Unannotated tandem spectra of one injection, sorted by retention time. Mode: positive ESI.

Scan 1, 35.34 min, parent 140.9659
72.938:100 113.963:100 71.047:80 81.937:68 108.962:61 100.070:36 99.964:4

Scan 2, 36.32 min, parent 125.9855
66.935:100 89.937:52 71.923:18 101.847:6

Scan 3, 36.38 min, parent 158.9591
72.935:100 55.936:81 113.961:30 97.986:24 108.962:22 99.930:7

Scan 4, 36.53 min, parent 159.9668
97.969:100 56.942:48 141.956:27 71.951:26 100.929:7 57.969:5

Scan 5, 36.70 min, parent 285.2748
115.075:100

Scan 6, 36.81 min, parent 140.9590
113.963:100 72.935:57 122.951:32 113.061:25 81.932:6

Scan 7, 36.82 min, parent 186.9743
96.961:100 72.935:26 117.962:7 116.109:5

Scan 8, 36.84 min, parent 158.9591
112.955:100 96.960:24 56.944:19 83.939:5

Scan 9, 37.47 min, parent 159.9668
56.942:100 100.932:73 97.970:62 97.934:12 141.958:10 72.936:9 98.056:5

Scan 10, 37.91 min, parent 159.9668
97.968:100 100.929:15 56.942:13 98.879:3

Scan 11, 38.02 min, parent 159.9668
97.970:100 100.928:42 56.943:36 141.953:29 96.970:7

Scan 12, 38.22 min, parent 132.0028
90.905:100 113.963:35 91.587:26

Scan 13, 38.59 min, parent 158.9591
116.927:100 112.960:24 56.941:20 100.111:12

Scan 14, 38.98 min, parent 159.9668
97.968:100 141.957:30 56.942:27 100.929:25

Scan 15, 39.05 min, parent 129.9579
72.941:100 111.108:20 88.930:19 72.996:7 85.097:5

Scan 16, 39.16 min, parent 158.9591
97.967:100 108.956:59 96.959:55 140.959:25 114.973:10

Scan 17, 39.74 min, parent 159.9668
97.970:100 56.943:41 100.932:10 96.970:3

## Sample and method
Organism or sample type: Streptomyces sp.
Instrument: 6530A Q-TOF LC/MS
Study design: Extracts of environmental Streptomyces and Nocardia actinobacterial isolates from Mexico were profiled by LC-MS/MS for natural products discovery. The design is a survey of isolates without treatment groups.
Latitude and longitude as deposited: 26.59 N, 102.03 W
Study: Mexican Actinobacterial Isolates
Tags: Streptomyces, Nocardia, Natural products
